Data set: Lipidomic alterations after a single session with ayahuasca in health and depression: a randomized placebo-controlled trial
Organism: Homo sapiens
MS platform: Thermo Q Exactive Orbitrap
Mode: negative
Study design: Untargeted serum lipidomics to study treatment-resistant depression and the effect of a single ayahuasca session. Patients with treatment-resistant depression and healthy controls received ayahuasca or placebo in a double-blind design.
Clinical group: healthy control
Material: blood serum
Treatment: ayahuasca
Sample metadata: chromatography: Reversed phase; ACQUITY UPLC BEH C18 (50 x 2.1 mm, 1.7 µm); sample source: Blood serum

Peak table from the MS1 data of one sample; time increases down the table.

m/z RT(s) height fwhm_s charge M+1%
317.037 608 2.8e6 20 - -
765.287 609 8.8e5 6 1 51
801.264 609 8.4e5 11 - -
377.058 610 1.1e6 43 1 29
447.333 610 6.0e5 8 1 32
510.329 611 1.8e6 65 1 35
483.310 613 1.2e6 39 1 36
146.966 613 3.9e6 39 - -
501.417 613 6.1e5 5 - -
367.358 614 7.6e5 10 - -
868.608 616 2.4e6 27 1 57
279.918 616 7.6e5 6 - -
233.924 623 8.7e5 46 - -
997.830 624 8.2e5 5 1 71
434.861 624 6.5e5 32 - -
412.896 624 6.4e5 48 - -
965.851 625 1.5e6 6 1 73
968.824 625 6.2e5 4 1 50
172.958 626 8.6e6 45 - -
286.912 626 1.2e6 40 - -
232.979 626 8.2e5 47 - -
675.292 626 7.8e5 42 1 55
451.292 626 7.6e6 42 - -
819.596 626 3.4e6 39 - -
615.271 626 9.7e5 19 1 44
591.573 626 9.6e5 14 1 48
254.961 627 1.4e6 55 - -
803.263 627 7.4e5 15 - -
232.925 628 5.5e6 47 - -
310.902 628 1.8e6 39 - -
742.299 628 7.5e5 14 - -
174.955 628 6.2e5 34 - -
292.892 629 1.9e6 40 - -
154.947 629 4.5e6 50 - -
219.007 629 1.0e6 85 - -
687.310 629 7.1e5 33 - -
802.266 629 6.8e5 15 - -
234.922 629 6.7e5 34 - -
453.289 629 6.5e5 39 - -
517.300 629 6.4e5 20 - -
743.295 629 6.3e5 18 1 55
537.347 630 1.2e8 31 1 42
540.322 630 1.8e7 25 1 35
441.263 630 1.7e7 46 - -
513.302 630 1.1e7 25 1 38
443.260 630 6.0e6 47 1 27
477.326 630 4.0e6 30 1 37
591.318 630 3.0e6 19 1 33
657.372 630 2.4e6 19 1 47
543.285 630 1.5e6 32 1 41
390.313 630 1.3e6 75 - -
741.298 630 1.2e6 17 - -
470.280 630 1.1e6 49 - -
597.350 630 1.1e6 11 - -
633.327 630 9.8e5 12 1 51
173.958 630 8.6e5 39 - -
768.316 630 6.5e5 19 - -
759.566 630 6.1e5 21 - -
523.331 631 9.2e6 29 1 35
314.928 631 1.9e6 47 - -
284.991 631 1.3e6 55 - -
546.259 631 8.7e5 33 - -
336.910 631 6.9e5 41 - -
818.592 631 6.4e6 39 - -
202.988 631 4.3e6 115 - -
254.949 631 1.6e6 48 - -
820.599 631 9.5e5 34 - -
660.347 631 9.3e5 15 1 59
218.999 631 6.0e5 82 - -
442.266 632 4.3e6 48 - -
127.001 632 2.7e6 52 - -
452.295 632 2.1e6 40 - -
519.240 632 1.4e6 29 - -
381.374 632 8.2e5 13 - -
561.287 632 7.2e5 19 1 35
406.289 633 7.5e5 41 - -
208.935 634 1.9e6 42 - -
374.895 634 1.3e6 41 - -
396.931 634 1.1e6 44 1 23
414.887 634 9.2e5 34 - -
673.349 634 7.9e5 32 1 60
521.237 634 6.3e5 27 - -
142.020 635 2.9e6 120 - -
900.596 635 1.5e6 35 - -
723.286 635 7.2e5 24 - -
794.547 635 6.6e5 29 - -
691.339 636 1.8e6 27 - -
390.914 636 6.0e5 26 - -
236.992 636 2.5e6 54 - -
217.039 637 9.4e5 107 - -
665.317 638 1.9e6 24 - -
675.521 638 9.7e5 6 1 38
690.365 638 9.5e5 17 - -
210.932 638 8.9e5 42 - -
451.452 638 6.3e5 13 - -
215.005 639 2.9e6 59 - -
565.378 639 2.4e6 27 - -
250.982 639 6.5e5 52 - -
747.331 639 1.5e6 25 1 66
741.336 639 1.0e6 21 1 60
